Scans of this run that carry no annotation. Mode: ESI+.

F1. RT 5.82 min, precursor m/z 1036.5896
199.105, 0.102; 227.101, 0.272; 344.179, 1.000; 345.182, 0.192; 455.259, 0.094; 583.331, 0.230; 584.329, 0.099; 926.396, 0.098; 926.499, 0.237; 927.498, 0.136

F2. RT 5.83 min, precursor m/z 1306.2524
227.099, 0.196; 344.179, 1.000; 345.182, 0.186; 583.321, 0.411; 584.321, 0.140; 653.355, 0.389; 654.353, 0.149; 926.494, 0.854; 927.497, 0.444; 928.500, 0.139

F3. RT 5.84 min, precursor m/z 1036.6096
227.100, 0.213; 342.180, 0.066; 344.179, 1.000; 345.181, 0.209; 455.263, 0.073; 472.241, 0.083; 583.322, 0.311; 584.322, 0.091; 926.498, 0.322; 927.495, 0.201

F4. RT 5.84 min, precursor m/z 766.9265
169.131, 0.410; 227.101, 0.487; 310.138, 0.329; 344.179, 0.865; 381.211, 0.446; 409.205, 1.000; 455.261, 0.333; 508.271, 0.870; 583.315, 0.797; 584.322, 0.344

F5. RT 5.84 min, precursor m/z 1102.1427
227.100, 0.250; 245.111, 0.106; 344.177, 1.000; 345.181, 0.188; 583.319, 0.238; 926.494, 0.375; 927.499, 0.207; 990.539, 0.154; 991.041, 0.133; 1083.552, 0.126

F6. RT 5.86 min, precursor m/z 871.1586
199.106, 0.177; 227.102, 0.432; 340.161, 0.179; 344.181, 1.000; 345.183, 0.231; 453.244, 0.184; 455.263, 0.196; 583.322, 0.470; 638.350, 0.212; 653.363, 0.244

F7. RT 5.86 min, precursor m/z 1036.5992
227.101, 0.232; 229.115, 0.075; 344.180, 1.000; 345.184, 0.156; 455.264, 0.090; 472.237, 0.071; 583.322, 0.271; 584.328, 0.106; 926.495, 0.312; 927.503, 0.166

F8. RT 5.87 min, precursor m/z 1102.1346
227.101, 0.133; 344.180, 0.793; 365.220, 0.172; 583.324, 0.207; 594.324, 0.162; 926.506, 0.248; 927.506, 0.145; 1083.553, 1.000; 1084.554, 0.750; 1085.563, 0.244

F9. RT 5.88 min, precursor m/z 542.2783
136.073, 0.906; 155.079, 0.572; 183.146, 0.861; 213.085, 1.000; 217.133, 0.644; 245.128, 0.498; 252.131, 0.503; 337.222, 0.575; 447.224, 0.508; 475.217, 0.479

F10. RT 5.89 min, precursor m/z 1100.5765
227.101, 0.067; 344.181, 0.186; 365.216, 0.075; 583.322, 0.053; 594.319, 0.071; 609.341, 0.052; 1055.555, 0.051; 1083.552, 1.000; 1084.557, 0.554; 1085.559, 0.194

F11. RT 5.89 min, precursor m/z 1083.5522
337.221, 0.083; 344.180, 0.056; 365.216, 0.118; 583.327, 0.053; 609.339, 0.062; 676.369, 0.062; 719.341, 0.070; 839.432, 0.063; 1055.564, 0.092; 1083.550, 1.000

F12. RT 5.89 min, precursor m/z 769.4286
155.080, 0.363; 197.126, 0.282; 227.100, 0.537; 228.132, 0.319; 229.154, 0.371; 245.112, 1.000; 246.118, 0.246; 344.178, 0.625; 455.260, 0.307; 583.321, 0.603

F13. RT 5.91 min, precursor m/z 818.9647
199.108, 0.175; 227.102, 0.494; 229.120, 0.198; 229.153, 0.220; 344.181, 1.000; 455.265, 0.158; 583.326, 0.293; 611.359, 0.183; 710.426, 0.428; 711.428, 0.211

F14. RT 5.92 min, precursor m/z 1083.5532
227.103, 0.092; 337.222, 0.079; 344.181, 0.304; 365.219, 0.123; 583.323, 0.162; 609.338, 0.112; 719.336, 0.093; 926.498, 0.151; 927.505, 0.081; 1083.555, 1.000

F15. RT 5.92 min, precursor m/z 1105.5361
227.103, 0.057; 344.180, 0.355; 345.182, 0.043; 583.325, 0.091; 584.333, 0.052; 926.500, 0.095; 927.502, 0.076; 1084.551, 0.150; 1085.558, 0.114; 1105.535, 1.000

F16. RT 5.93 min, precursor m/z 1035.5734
229.154, 0.136; 245.111, 1.000; 246.115, 0.138; 344.180, 0.210; 583.319, 0.490; 584.322, 0.194; 638.351, 0.248; 827.428, 0.369; 828.431, 0.168; 1032.605, 0.188

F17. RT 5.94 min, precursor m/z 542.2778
120.078, 0.280; 136.074, 0.435; 155.079, 0.487; 183.147, 0.598; 213.084, 1.000; 217.131, 0.318; 245.129, 0.356; 312.156, 0.947; 337.223, 0.503; 475.214, 0.249

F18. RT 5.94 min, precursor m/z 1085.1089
227.102, 0.135; 337.224, 0.150; 344.180, 0.748; 365.215, 0.155; 583.323, 0.286; 609.339, 0.143; 638.350, 0.147; 926.501, 0.271; 1032.611, 0.125; 1083.553, 1.000

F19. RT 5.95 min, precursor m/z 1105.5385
227.100, 0.024; 229.152, 0.035; 337.221, 0.022; 344.181, 0.080; 583.320, 0.031; 926.495, 0.027; 1084.559, 0.123; 1085.560, 0.088; 1086.563, 0.030; 1105.537, 1.000

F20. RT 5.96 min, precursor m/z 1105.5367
227.099, 0.023; 337.223, 0.030; 344.180, 0.041; 366.223, 0.023; 583.321, 0.025; 926.504, 0.027; 1084.563, 0.071; 1085.560, 0.086; 1086.557, 0.022; 1105.538, 1.000

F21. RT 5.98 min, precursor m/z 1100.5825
337.229, 0.092; 344.181, 0.104; 365.222, 0.100; 583.325, 0.075; 609.340, 0.112; 719.348, 0.071; 926.486, 0.068; 1083.555, 1.000; 1084.553, 0.524; 1085.547, 0.127

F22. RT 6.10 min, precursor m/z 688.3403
116.073, 0.126; 183.149, 0.666; 211.144, 0.638; 268.068, 0.235; 326.205, 0.430; 335.151, 1.000; 336.152, 0.226; 363.146, 0.759; 364.151, 0.239; 460.196, 0.236

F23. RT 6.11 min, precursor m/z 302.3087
102.096, 0.023; 106.082, 0.027; 171.073, 0.026; 249.175, 0.024; 258.236, 0.026; 258.278, 0.038; 259.279, 0.029; 283.794, 0.025; 284.293, 0.281; 302.304, 1.000

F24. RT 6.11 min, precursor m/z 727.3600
183.148, 0.429; 211.142, 0.493; 229.153, 0.107; 326.205, 0.271; 374.159, 1.000; 375.162, 0.164; 402.154, 0.497; 403.159, 0.163; 437.189, 0.133; 499.208, 0.113

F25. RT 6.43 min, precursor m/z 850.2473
223.062, 0.254; 285.011, 0.229; 299.059, 0.430; 355.069, 1.000; 357.070, 0.206; 359.027, 0.208; 371.100, 0.339; 429.086, 0.283; 430.090, 0.204; 445.122, 0.210

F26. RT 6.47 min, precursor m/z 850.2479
223.062, 0.218; 299.060, 0.275; 301.062, 0.111; 341.013, 0.115; 355.069, 1.000; 356.071, 0.215; 357.062, 0.134; 359.027, 0.221; 371.100, 0.294; 431.081, 0.111

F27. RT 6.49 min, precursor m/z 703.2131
223.063, 0.377; 225.042, 0.161; 285.009, 0.240; 299.060, 0.342; 341.017, 0.262; 355.068, 1.000; 356.070, 0.240; 359.028, 0.239; 371.099, 0.247; 429.087, 0.224

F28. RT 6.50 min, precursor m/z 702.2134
223.062, 0.552; 285.010, 0.228; 299.060, 0.485; 341.015, 0.273; 355.069, 1.000; 356.070, 0.343; 357.066, 0.214; 359.027, 0.387; 371.100, 0.231; 429.086, 0.278

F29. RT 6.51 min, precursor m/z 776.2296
223.063, 0.359; 281.047, 0.203; 299.061, 0.411; 341.017, 0.218; 355.069, 1.000; 356.068, 0.366; 357.071, 0.191; 359.026, 0.402; 371.099, 0.410; 429.086, 0.246

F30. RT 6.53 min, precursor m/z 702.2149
223.063, 0.487; 266.999, 0.243; 285.007, 0.311; 299.059, 0.469; 355.069, 1.000; 356.071, 0.461; 357.065, 0.308; 359.030, 0.382; 371.100, 0.257; 429.087, 0.269

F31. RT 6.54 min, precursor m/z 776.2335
223.063, 0.268; 285.007, 0.170; 299.061, 0.401; 341.019, 0.194; 355.068, 1.000; 356.071, 0.257; 359.025, 0.331; 371.100, 0.243; 429.086, 0.222; 445.122, 0.140

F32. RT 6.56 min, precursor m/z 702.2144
223.060, 0.302; 281.049, 0.158; 285.008, 0.253; 299.058, 0.652; 355.068, 1.000; 356.068, 0.363; 359.025, 0.337; 361.023, 0.162; 371.100, 0.297; 429.091, 0.184

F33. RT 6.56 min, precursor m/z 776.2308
223.063, 0.281; 285.008, 0.185; 299.059, 0.504; 341.020, 0.225; 355.070, 1.000; 356.069, 0.308; 357.067, 0.195; 359.030, 0.312; 371.102, 0.261; 372.102, 0.205

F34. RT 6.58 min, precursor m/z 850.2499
223.059, 0.314; 299.059, 0.265; 355.068, 1.000; 356.067, 0.160; 357.073, 0.123; 359.026, 0.394; 371.098, 0.169; 372.098, 0.121; 429.087, 0.357; 445.122, 0.229

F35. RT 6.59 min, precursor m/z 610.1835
221.083, 0.225; 239.092, 0.294; 266.996, 0.228; 285.009, 0.292; 299.066, 0.203; 310.310, 0.229; 355.070, 1.000; 356.070, 0.276; 357.066, 0.186; 419.002, 0.169

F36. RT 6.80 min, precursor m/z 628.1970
223.061, 0.498; 225.042, 0.322; 266.998, 0.241; 281.050, 0.191; 285.006, 0.393; 299.060, 0.475; 355.068, 1.000; 356.070, 0.293; 357.067, 0.190; 359.027, 0.189

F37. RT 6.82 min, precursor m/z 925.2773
223.061, 0.182; 281.050, 0.161; 299.058, 0.338; 341.014, 0.243; 355.067, 1.000; 356.067, 0.290; 359.025, 0.349; 371.098, 0.345; 429.085, 0.432; 445.111, 0.155

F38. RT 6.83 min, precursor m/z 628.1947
223.062, 0.499; 225.041, 0.315; 281.049, 0.219; 285.007, 0.268; 299.061, 0.518; 355.068, 1.000; 356.069, 0.508; 357.063, 0.239; 359.023, 0.198; 371.098, 0.218

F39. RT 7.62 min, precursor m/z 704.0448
84.078, 0.065; 329.148, 0.053; 397.130, 0.051; 569.569, 0.060; 601.991, 0.058; 602.031, 0.139; 603.048, 0.057; 644.008, 1.000; 645.019, 0.210; 685.980, 0.054

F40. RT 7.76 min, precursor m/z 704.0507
101.071, 0.074; 338.983, 0.051; 451.162, 0.049; 564.999, 0.050; 582.022, 0.058; 602.013, 0.094; 622.023, 0.075; 644.007, 1.000; 645.025, 0.255; 646.021, 0.068

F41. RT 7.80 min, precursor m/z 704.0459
232.954, 0.054; 301.002, 0.050; 538.246, 0.055; 542.992, 0.055; 561.841, 0.054; 602.037, 0.118; 627.244, 0.048; 644.012, 1.000; 645.024, 0.230; 685.969, 0.071

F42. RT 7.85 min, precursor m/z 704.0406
308.922, 0.058; 317.882, 0.042; 363.842, 0.049; 482.841, 0.045; 496.861, 0.044; 530.063, 0.047; 602.023, 0.112; 644.012, 1.000; 645.004, 0.222; 685.972, 0.051

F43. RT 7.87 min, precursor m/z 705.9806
355.039, 0.039; 425.817, 0.043; 445.888, 0.055; 472.178, 0.042; 491.313, 0.040; 602.022, 0.109; 644.011, 1.000; 645.017, 0.139; 704.068, 0.044; 705.982, 0.154

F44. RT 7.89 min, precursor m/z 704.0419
311.870, 0.055; 323.041, 0.066; 402.977, 0.052; 450.805, 0.062; 456.847, 0.055; 515.865, 0.048; 602.023, 0.190; 644.004, 1.000; 645.023, 0.254; 646.034, 0.047

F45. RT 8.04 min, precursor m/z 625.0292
393.972, 0.023; 413.977, 0.020; 455.986, 0.024; 475.993, 0.036; 477.990, 0.046; 540.006, 0.116; 541.008, 0.026; 558.018, 0.043; 622.029, 1.000; 623.032, 0.282

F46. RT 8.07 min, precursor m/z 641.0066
80.948, 0.437; 198.020, 0.396; 276.923, 0.416; 393.977, 0.335; 445.728, 0.388; 455.072, 0.343; 491.953, 0.326; 518.002, 0.396; 591.990, 0.371; 602.019, 1.000

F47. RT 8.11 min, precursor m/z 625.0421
455.989, 0.022; 475.991, 0.034; 477.988, 0.048; 540.005, 0.103; 541.010, 0.025; 558.017, 0.041; 622.029, 1.000; 623.032, 0.300

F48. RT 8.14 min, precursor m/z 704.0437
219.101, 0.044; 349.132, 0.039; 394.020, 0.044; 420.951, 0.041; 441.943, 0.046; 602.031, 0.118; 644.012, 1.000; 645.017, 0.170; 685.968, 0.037

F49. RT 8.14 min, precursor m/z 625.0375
331.951, 0.021; 393.968, 0.033; 455.988, 0.027; 475.992, 0.032; 477.987, 0.046; 540.007, 0.125; 541.010, 0.030; 558.016, 0.041; 622.028, 1.000; 623.031, 0.300

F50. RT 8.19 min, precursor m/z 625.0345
393.971, 0.024; 455.987, 0.025; 475.995, 0.031; 477.990, 0.046; 540.006, 0.126; 541.006, 0.027; 558.014, 0.039; 622.029, 1.000; 623.032, 0.294

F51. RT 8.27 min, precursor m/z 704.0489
296.857, 0.060; 426.740, 0.057; 468.794, 0.058; 477.001, 0.054; 541.277, 0.051; 602.021, 0.101; 644.009, 1.000; 645.004, 0.203; 685.974, 0.058

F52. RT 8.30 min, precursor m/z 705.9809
392.995, 0.057; 394.032, 0.048; 488.194, 0.055; 602.021, 0.076; 603.035, 0.059; 644.012, 1.000; 645.014, 0.168; 646.023, 0.049; 685.973, 0.053; 705.982, 0.115

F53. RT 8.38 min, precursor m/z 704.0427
241.289, 0.042; 602.026, 0.097; 603.062, 0.057; 644.010, 1.000; 644.147, 0.050; 645.018, 0.118; 663.016, 0.044; 685.976, 0.052

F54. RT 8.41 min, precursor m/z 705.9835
84.081, 0.076; 579.932, 0.050; 602.021, 0.091; 602.343, 0.043; 622.020, 0.054; 643.834, 0.044; 644.010, 1.000; 645.015, 0.110; 685.988, 0.049; 705.978, 0.156

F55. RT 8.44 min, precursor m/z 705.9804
107.963, 0.044; 164.984, 0.037; 351.919, 0.043; 601.468, 0.042; 602.026, 0.195; 622.031, 0.051; 644.010, 1.000; 645.013, 0.078; 686.009, 0.038; 705.983, 0.229

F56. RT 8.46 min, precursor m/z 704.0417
336.928, 0.054; 470.496, 0.065; 524.203, 0.059; 539.998, 0.063; 602.020, 0.150; 644.008, 1.000; 645.007, 0.196; 646.008, 0.059; 685.978, 0.053; 686.039, 0.068

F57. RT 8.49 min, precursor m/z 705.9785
365.114, 0.047; 552.039, 0.047; 578.871, 0.044; 601.963, 0.067; 602.015, 0.055; 603.034, 0.044; 637.973, 0.044; 644.008, 1.000; 645.022, 0.121; 705.978, 0.266

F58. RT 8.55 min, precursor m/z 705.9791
268.927, 0.046; 602.025, 0.078; 607.803, 0.044; 622.006, 0.111; 643.951, 0.066; 644.014, 1.000; 645.018, 0.218; 687.011, 0.040; 705.977, 0.156

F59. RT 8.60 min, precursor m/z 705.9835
176.071, 0.112; 285.962, 0.060; 309.020, 0.065; 323.016, 0.071; 602.025, 0.108; 603.013, 0.071; 644.013, 1.000; 645.011, 0.192; 672.760, 0.073; 705.988, 0.234

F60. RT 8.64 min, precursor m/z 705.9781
115.037, 0.089; 378.822, 0.053; 457.975, 0.084; 583.999, 0.059; 602.013, 0.144; 622.031, 0.138; 643.937, 0.064; 644.011, 1.000; 645.016, 0.158; 705.983, 0.378

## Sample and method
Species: Staphylococcus aureus
Acquired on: impact
Sample: strain: LAC; time: 2.0 h; method: positive polarity, MS2; medium: CA-MHB
Data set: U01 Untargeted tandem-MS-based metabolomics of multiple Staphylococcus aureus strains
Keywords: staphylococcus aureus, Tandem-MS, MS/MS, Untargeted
